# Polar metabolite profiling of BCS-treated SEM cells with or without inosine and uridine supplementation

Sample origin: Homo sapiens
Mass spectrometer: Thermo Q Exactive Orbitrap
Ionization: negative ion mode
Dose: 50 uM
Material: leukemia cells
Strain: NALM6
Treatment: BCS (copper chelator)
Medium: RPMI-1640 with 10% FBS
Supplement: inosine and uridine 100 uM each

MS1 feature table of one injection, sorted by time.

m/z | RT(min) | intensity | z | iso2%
325.095 | 7.17 | 1.0e6 | - | -
76.970 | 7.17 | 3.3e5 | - | -
346.058 | 7.17 | 2.7e5 | - | -
202.037 | 7.17 | 2.1e5 | - | -
419.064 | 7.17 | 1.8e5 | - | -
152.037 | 7.17 | 1.6e5 | - | -
131.019 | 7.17 | 1.6e5 | - | -
399.095 | 7.17 | 1.4e5 | - | -
137.106 | 7.17 | 1.3e5 | - | -
353.090 | 7.18 | 1.7e6 | 1 | -
160.026 | 7.18 | 6.6e5 | - | -
352.094 | 7.18 | 4.9e5 | - | -
334.057 | 7.18 | 4.2e5 | - | -
341.975 | 7.18 | 3.0e5 | - | -
377.034 | 7.18 | 2.6e5 | - | -
297.883 | 7.18 | 1.5e5 | - | -
290.088 | 7.18 | 1.2e5 | - | -
80.965 | 7.20 | 1.0e6 | - | -
362.054 | 7.20 | 5.5e5 | - | -
100.040 | 7.20 | 4.9e5 | - | -
133.016 | 7.20 | 4.4e5 | - | -
295.885 | 7.20 | 2.3e5 | - | -
395.045 | 7.20 | 1.7e5 | - | -
323.026 | 7.20 | 1.6e5 | - | -
84.009 | 7.20 | 1.6e5 | - | -
132.869 | 7.22 | 4.6e5 | - | -
114.021 | 7.22 | 3.8e5 | - | -
100.986 | 7.22 | 1.6e5 | - | -
239.004 | 7.22 | 1.4e5 | - | -
343.052 | 7.24 | 9.8e5 | 1 | -
214.986 | 7.24 | 1.8e5 | - | -
123.903 | 7.24 | 1.8e5 | - | -
421.079 | 7.24 | 1.6e5 | - | -
96.977 | 7.24 | 1.5e5 | - | -
170.995 | 7.24 | 1.4e5 | - | -
199.991 | 7.24 | 1.3e5 | - | -
358.039 | 7.24 | 1.3e5 | - | -
131.000 | 7.24 | 1.2e5 | - | -
323.043 | 7.26 | 1.4e6 | 1 | -
122.026 | 7.26 | 3.1e5 | - | -
136.042 | 7.26 | 2.8e5 | - | -
318.064 | 7.26 | 2.7e5 | - | -
305.032 | 7.26 | 2.4e5 | - | -
266.998 | 7.26 | 2.1e5 | - | -
101.005 | 7.26 | 2.0e5 | - | -
277.943 | 7.26 | 2.0e5 | - | -
497.024 | 7.26 | 1.6e5 | - | -
471.206 | 7.26 | 1.5e5 | - | -
375.998 | 7.28 | 3.3e5 | - | -
331.028 | 7.28 | 2.6e5 | - | -
136.864 | 7.28 | 1.5e5 | - | -
349.022 | 7.28 | 1.5e5 | - | -
367.973 | 7.28 | 1.3e5 | - | -
330.021 | 7.28 | 1.3e5 | - | -
238.979 | 7.28 | 1.2e5 | - | -
215.978 | 7.28 | 9.9e4 | - | -
322.047 | 7.30 | 3.7e5 | - | -
391.069 | 7.30 | 3.1e5 | - | -
90.028 | 7.30 | 1.5e5 | - | -
315.057 | 7.30 | 1.4e5 | - | -
393.981 | 7.30 | 1.3e5 | - | -
122.977 | 7.30 | 1.1e5 | - | -
71.014 | 7.32 | 1.7e6 | - | -
289.037 | 7.32 | 1.6e6 | - | -
281.051 | 7.32 | 1.3e6 | 1 | -
421.043 | 7.32 | 2.5e5 | - | -
367.033 | 7.32 | 2.2e5 | - | -
395.008 | 7.32 | 1.9e5 | - | -
153.994 | 7.32 | 1.4e5 | - | -
291.044 | 7.32 | 1.3e5 | - | -
135.972 | 7.32 | 1.3e5 | - | -
407.083 | 7.32 | 1.0e5 | - | -
138.987 | 7.34 | 1.1e6 | - | -
380.064 | 7.34 | 4.7e5 | - | -
189.022 | 7.34 | 3.4e5 | - | -
373.078 | 7.34 | 2.0e5 | - | -
362.041 | 7.36 | 1.8e6 | - | -
380.052 | 7.36 | 6.6e5 | - | -
350.041 | 7.36 | 6.4e5 | - | -
333.027 | 7.36 | 3.9e5 | - | -
302.052 | 7.36 | 2.0e5 | - | -
374.053 | 7.36 | 1.4e5 | - | -
118.016 | 7.36 | 1.1e5 | - | -
195.812 | 7.38 | 1.2e6 | - | -
199.806 | 7.38 | 1.0e6 | - | -
162.840 | 7.38 | 5.4e5 | - | -
316.036 | 7.38 | 5.4e5 | - | -
288.041 | 7.38 | 4.4e5 | - | -
116.984 | 7.38 | 2.6e5 | - | -
246.019 | 7.38 | 1.0e5 | - | -
197.809 | 7.40 | 1.5e6 | - | -
318.096 | 7.40 | 1.2e6 | - | -
145.061 | 7.40 | 1.0e6 | - | -
420.127 | 7.40 | 4.2e5 | - | -
377.053 | 7.40 | 2.0e5 | - | -
262.065 | 7.40 | 1.8e5 | - | -
290.040 | 7.40 | 1.8e5 | - | -
419.065 | 7.42 | 1.8e5 | - | -
139.016 | 7.42 | 1.3e5 | - | -
112.005 | 7.42 | 1.1e5 | - | -
256.096 | 7.43 | 5.2e5 | - | -
439.148 | 7.43 | 5.2e5 | - | -
285.025 | 7.43 | 2.5e5 | - | -
439.090 | 7.43 | 2.5e5 | - | -
402.117 | 7.45 | 7.0e5 | - | -
197.023 | 7.45 | 5.0e5 | - | -
217.049 | 7.45 | 4.1e5 | - | -
145.032 | 7.45 | 4.0e5 | - | -
340.060 | 7.45 | 3.2e5 | - | -
348.046 | 7.45 | 3.1e5 | - | -
145.028 | 7.45 | 2.6e5 | - | -
73.029 | 7.45 | 2.5e5 | - | -
395.064 | 7.45 | 1.9e5 | - | -
438.093 | 7.45 | 1.9e5 | - | -
193.036 | 7.45 | 1.8e5 | - | -
397.043 | 7.45 | 1.7e5 | - | -
437.074 | 7.45 | 1.6e5 | - | -
207.015 | 7.45 | 1.5e5 | - | -
295.067 | 7.45 | 1.2e5 | - | -
379.032 | 7.47 | 6.3e5 | - | -
158.995 | 7.47 | 4.3e5 | - | -
202.974 | 7.47 | 3.7e5 | - | -
305.015 | 7.47 | 3.5e5 | - | -
318.036 | 7.47 | 3.3e5 | - | -
448.122 | 7.47 | 2.7e5 | - | -
409.043 | 7.49 | 5.5e5 | - | -
379.069 | 7.49 | 5.1e5 | - | -
432.127 | 7.49 | 3.7e5 | - | -
367.067 | 7.49 | 3.0e5 | - | -
114.999 | 7.49 | 1.5e5 | - | -
461.075 | 7.49 | 1.4e5 | - | -
447.138 | 7.51 | 2.0e5 | - | -
344.031 | 7.53 | 5.9e5 | - | -
145.065 | 7.53 | 4.5e5 | - | -
299.022 | 7.53 | 3.5e5 | - | -
393.048 | 7.53 | 3.5e5 | - | -
390.048 | 7.53 | 2.5e5 | - | -
144.977 | 7.53 | 1.7e5 | - | -
405.067 | 7.53 | 1.7e5 | - | -
166.016 | 7.55 | 2.7e5 | - | -
210.034 | 7.55 | 2.2e5 | - | -
294.069 | 7.59 | 1.8e6 | - | -
145.027 | 7.59 | 1.6e6 | - | -
144.968 | 7.59 | 1.5e6 | - | -
145.006 | 7.59 | 1.4e6 | - | -
145.002 | 7.59 | 1.1e6 | - | -
152.997 | 7.59 | 4.6e5 | - | -
232.984 | 7.59 | 2.5e5 | - | -
339.047 | 7.59 | 2.4e5 | - | -
406.043 | 7.59 | 1.6e5 | - | -
366.970 | 7.61 | 1.0e6 | - | -
219.047 | 7.61 | 1.8e5 | - | -
86.001 | 7.63 | 6.0e5 | - | -
124.989 | 7.63 | 5.4e5 | - | -
328.036 | 7.63 | 2.8e5 | - | -
183.014 | 7.63 | 2.4e5 | - | -
329.032 | 7.64 | 1.0e6 | - | -
219.051 | 7.64 | 1.0e6 | - | -
125.026 | 7.64 | 7.6e5 | - | -
319.031 | 7.64 | 7.5e5 | - | -
318.051 | 7.64 | 7.1e5 | - | -
338.045 | 7.64 | 7.0e5 | - | -
222.992 | 7.64 | 4.5e5 | - | -
178.976 | 7.64 | 3.9e5 | - | -
371.047 | 7.64 | 3.7e5 | - | -
361.022 | 7.64 | 2.5e5 | - | -
141.021 | 7.64 | 2.4e5 | - | -
335.026 | 7.64 | 2.4e5 | - | -
350.976 | 7.64 | 2.0e5 | - | -
383.047 | 7.66 | 1.6e6 | - | -
216.994 | 7.66 | 1.4e6 | - | -
130.063 | 7.66 | 1.1e6 | - | -
147.022 | 7.66 | 1.0e6 | - | -
275.041 | 7.66 | 7.5e5 | - | -
231.062 | 7.66 | 6.2e5 | - | -
209.990 | 7.66 | 5.0e5 | - | -
148.035 | 7.66 | 4.8e5 | - | -
187.026 | 7.66 | 4.5e5 | - | -
274.057 | 7.66 | 3.1e5 | - | -
262.065 | 7.66 | 3.1e5 | - | -
364.069 | 7.66 | 3.0e5 | - | -
134.047 | 7.66 | 2.7e5 | - | -
196.987 | 7.68 | 1.1e6 | - | -
175.013 | 7.68 | 9.6e5 | - | -
148.023 | 7.68 | 8.3e5 | - | -
193.025 | 7.68 | 6.2e5 | - | -
201.041 | 7.68 | 5.4e5 | - | -
295.067 | 7.68 | 4.7e5 | - | -
246.026 | 7.68 | 4.3e5 | - | -
73.029 | 7.68 | 4.3e5 | - | -
237.062 | 7.68 | 4.3e5 | - | -
371.083 | 7.68 | 3.9e5 | - | -
166.040 | 7.68 | 2.8e5 | - | -
175.015 | 7.70 | 1.5e6 | - | -
391.088 | 7.70 | 1.2e6 | - | -
390.036 | 7.70 | 1.0e6 | - | -
92.928 | 7.70 | 8.0e5 | - | -
217.036 | 7.70 | 6.3e5 | - | -
155.036 | 7.70 | 6.0e5 | - | -
94.925 | 7.70 | 5.7e5 | - | -
278.002 | 7.70 | 5.0e5 | - | -
223.046 | 7.70 | 3.6e5 | - | -
198.983 | 7.70 | 3.5e5 | - | -
451.090 | 7.70 | 3.4e5 | - | -
207.052 | 7.70 | 2.8e5 | - | -
211.002 | 7.72 | 1.8e6 | - | -
357.067 | 7.72 | 1.7e6 | - | -
217.030 | 7.72 | 1.2e6 | - | -
145.025 | 7.72 | 9.8e5 | - | -
175.040 | 7.72 | 8.2e5 | - | -
233.067 | 7.72 | 7.9e5 | - | -
332.076 | 7.72 | 7.1e5 | - | -
244.023 | 7.72 | 7.0e5 | - | -
132.869 | 7.72 | 6.6e5 | - | -
175.000 | 7.72 | 6.4e5 | - | -
175.048 | 7.72 | 6.3e5 | - | -
123.063 | 7.72 | 5.2e5 | - | -
212.999 | 7.72 | 5.2e5 | - | -
134.866 | 7.72 | 5.1e5 | - | -
145.036 | 7.72 | 4.8e5 | - | -
134.896 | 7.72 | 4.2e5 | - | -
200.026 | 7.72 | 4.1e5 | - | -
175.044 | 7.72 | 3.9e5 | - | -
363.074 | 7.72 | 3.6e5 | - | -
245.043 | 7.72 | 3.5e5 | - | -
216.037 | 7.72 | 3.5e5 | - | -
327.057 | 7.72 | 3.1e5 | - | -
163.022 | 7.72 | 2.9e5 | - | -
246.020 | 7.72 | 2.5e5 | - | -
578.948 | 7.72 | 2.2e5 | - | -
253.056 | 7.72 | 1.8e5 | - | -
235.046 | 7.74 | 1.3e6 | - | -
201.022 | 7.74 | 1.2e6 | - | -
247.046 | 7.74 | 1.0e6 | - | -
175.038 | 7.74 | 9.3e5 | - | -
369.084 | 7.74 | 9.0e5 | - | -
215.057 | 7.74 | 7.8e5 | - | -
75.009 | 7.74 | 6.3e5 | - | -
175.008 | 7.74 | 6.3e5 | - | -
232.055 | 7.74 | 3.7e5 | - | -
269.014 | 7.74 | 3.6e5 | - | -
331.087 | 7.74 | 3.3e5 | - | -
141.032 | 7.74 | 2.4e5 | - | -
347.059 | 7.74 | 2.4e5 | - | -
368.088 | 7.74 | 2.2e5 | - | -
72.943 | 7.74 | 1.9e5 | - | -
175.090 | 7.76 | 1.0e6 | - | -
183.007 | 7.76 | 6.3e5 | - | -
86.001 | 7.76 | 5.5e5 | - | -
226.018 | 7.76 | 3.0e5 | - | -
201.018 | 7.76 | 2.9e5 | - | -
394.951 | 7.76 | 2.9e5 | - | -
185.005 | 7.76 | 2.5e5 | - | -
201.052 | 7.78 | 1.0e6 | - | -
291.072 | 7.78 | 3.9e5 | - | -
293.051 | 7.78 | 3.7e5 | - | -
333.067 | 7.78 | 3.6e5 | - | -
358.071 | 7.78 | 3.0e5 | - | -
166.016 | 7.78 | 2.8e5 | - | -
175.086 | 7.80 | 1.3e6 | - | -
308.067 | 7.80 | 1.2e6 | - | -
366.057 | 7.80 | 1.1e6 | - | -
263.041 | 7.80 | 5.6e5 | - | -
160.843 | 7.80 | 5.6e5 | - | -
382.965 | 7.80 | 5.1e5 | - | -
310.067 | 7.80 | 4.6e5 | - | -
185.987 | 7.80 | 4.2e5 | - | -
395.064 | 7.80 | 4.0e5 | - | -
343.042 | 7.80 | 2.7e5 | - | -
379.032 | 7.80 | 2.3e5 | - | -
700.079 | 7.82 | 4.6e5 | - | -
576.031 | 7.82 | 4.5e5 | - | -
179.021 | 7.82 | 3.4e5 | - | -
163.062 | 7.82 | 2.4e5 | - | -
110.992 | 7.82 | 2.0e5 | - | -
260.992 | 7.82 | 1.3e5 | - | -
336.062 | 7.84 | 1.6e6 | - | -
383.064 | 7.84 | 1.4e6 | - | -
439.090 | 7.84 | 9.2e5 | - | -
174.966 | 7.84 | 7.7e5 | - | -
381.084 | 7.84 | 5.5e5 | - | -
432.024 | 7.84 | 5.1e5 | - | -
382.066 | 7.84 | 3.9e5 | - | -
193.036 | 7.84 | 3.6e5 | - | -
438.093 | 7.84 | 3.4e5 | - | -
477.069 | 7.84 | 2.4e5 | - | -
382.079 | 7.84 | 2.3e5 | - | -
699.084 | 7.84 | 2.0e5 | - | -
408.047 | 7.84 | 1.7e5 | - | -
346.056 | 7.85 | 1.5e6 | - | -
495.079 | 7.85 | 3.5e5 | - | -
144.970 | 7.85 | 3.1e5 | - | -
497.095 | 7.85 | 2.3e5 | - | -
453.088 | 7.85 | 1.9e5 | - | -
85.004 | 7.85 | 1.5e5 | - | -
255.992 | 7.87 | 1.2e6 | - | -
563.949 | 7.87 | 7.1e5 | - | -
331.048 | 7.87 | 4.9e5 | - | -
402.013 | 7.87 | 4.5e5 | - | -
171.007 | 7.87 | 3.7e5 | - | -
212.003 | 7.87 | 3.5e5 | - | -
272.944 | 7.87 | 3.1e5 | - | -
469.100 | 7.87 | 2.9e5 | - | -
437.074 | 7.87 | 2.3e5 | - | -
275.013 | 7.87 | 1.9e5 | - | -
138.016 | 7.87 | 1.9e5 | - | -
256.236 | 7.87 | 1.8e5 | - | -
380.052 | 7.87 | 1.7e5 | - | -
263.021 | 7.87 | 1.3e5 | - | -
184.993 | 7.87 | 1.1e5 | - | -
698.081 | 7.89 | 9.0e5 | - | -
256.949 | 7.89 | 4.2e5 | - | -
168.044 | 7.89 | 3.8e5 | - | -
297.153 | 7.89 | 2.2e5 | - | -
122.026 | 7.89 | 2.2e5 | - | -
377.053 | 7.89 | 1.9e5 | - | -
291.083 | 7.89 | 1.8e5 | - | -
254.951 | 7.91 | 4.8e5 | - | -
172.027 | 7.91 | 2.0e5 | - | -
391.069 | 7.91 | 2.0e5 | - | -
136.042 | 7.91 | 1.5e5 | - | -
78.919 | 7.91 | 1.1e5 | - | -
334.076 | 7.93 | 8.3e5 | - | -
419.064 | 7.93 | 4.0e5 | - | -
270.946 | 7.93 | 2.8e5 | - | -
141.982 | 7.93 | 2.8e5 | - | -
389.053 | 7.93 | 2.0e5 | - | -
467.085 | 7.93 | 1.8e5 | - | -
407.083 | 7.93 | 1.7e5 | - | -
144.032 | 7.93 | 1.7e5 | - | -
205.161 | 7.93 | 1.4e5 | - | -
152.036 | 7.93 | 1.2e5 | - | -
418.067 | 7.93 | 1.1e5 | - | -
461.074 | 7.95 | 8.6e5 | 1 | -
383.985 | 7.95 | 6.2e5 | - | -
146.047 | 7.95 | 5.3e5 | - | -
377.073 | 7.95 | 2.3e5 | - | -
242.176 | 7.95 | 2.3e5 | - | -
214.986 | 7.95 | 2.0e5 | - | -
540.053 | 7.97 | 1.7e6 | - | -
151.005 | 7.97 | 1.5e6 | - | -
246.034 | 7.97 | 6.8e5 | - | -
465.069 | 7.97 | 3.7e5 | - | -
283.264 | 7.97 | 3.6e5 | - | -
167.000 | 7.97 | 3.0e5 | - | -
212.076 | 7.97 | 2.9e5 | - | -
210.034 | 7.97 | 2.2e5 | - | -
183.014 | 7.97 | 1.6e5 | - | -
95.980 | 7.97 | 1.6e5 | - | -
449.074 | 7.99 | 1.1e6 | 1 | -
335.062 | 7.99 | 1.1e6 | - | -
407.063 | 7.99 | 4.4e5 | - | -
445.043 | 7.99 | 4.2e5 | - | -
232.984 | 7.99 | 4.1e5 | - | -
287.041 | 7.99 | 3.8e5 | - | -
417.048 | 7.99 | 2.5e5 | - | -
124.000 | 7.99 | 1.7e5 | - | -
229.987 | 7.99 | 1.6e5 | - | -
387.067 | 7.99 | 1.5e5 | - | -
281.470 | 7.99 | 1.5e5 | - | -
241.012 | 7.99 | 1.5e5 | - | -
408.059 | 8.01 | 8.5e5 | - | -
409.099 | 8.01 | 6.3e5 | - | -
346.046 | 8.01 | 5.9e5 | - | -
123.010 | 8.01 | 3.2e5 | - | -
179.057 | 8.01 | 3.0e5 | - | -
293.176 | 8.01 | 2.9e5 | - | -
374.054 | 8.01 | 2.8e5 | - | -
157.125 | 8.01 | 2.2e5 | - | -
161.047 | 8.01 | 2.2e5 | - | -
143.109 | 8.01 | 1.4e5 | - | -
165.021 | 8.03 | 7.1e5 | - | -
317.032 | 8.03 | 5.4e5 | - | -
303.465 | 8.03 | 3.9e5 | - | -
86.000 | 8.03 | 3.7e5 | - | -
121.031 | 8.03 | 3.6e5 | - | -
125.008 | 8.03 | 3.5e5 | - | -
433.043 | 8.03 | 2.3e5 | - | -
166.056 | 8.03 | 2.3e5 | - | -
429.048 | 8.05 | 1.6e6 | - | -
154.016 | 8.05 | 9.4e5 | - | -
421.062 | 8.05 | 9.2e5 | - | -
479.084 | 8.05 | 6.0e5 | - | -
411.078 | 8.05 | 3.1e5 | - | -
838.139 | 8.07 | 1.4e6 | - | -
218.068 | 8.07 | 6.2e5 | - | -
489.069 | 8.07 | 6.0e5 | - | -
369.057 | 8.07 | 5.4e5 | - | -
787.120 | 8.07 | 4.7e5 | - | -
428.052 | 8.07 | 3.4e5 | - | -
363.057 | 8.08 | 1.3e6 | - | -
203.021 | 8.08 | 8.1e5 | - | -
607.938 | 8.10 | 1.6e6 | - | -
189.005 | 8.10 | 8.8e5 | - | -
125.008 | 8.10 | 8.7e5 | - | -
570.998 | 8.12 | 1.1e6 | - | -
393.013 | 8.14 | 1.3e6 | - | -
79.957 | 8.14 | 8.8e5 | - | -
487.200 | 8.14 | 6.6e5 | - | -
117.009 | 8.16 | 1.1e6 | - | -
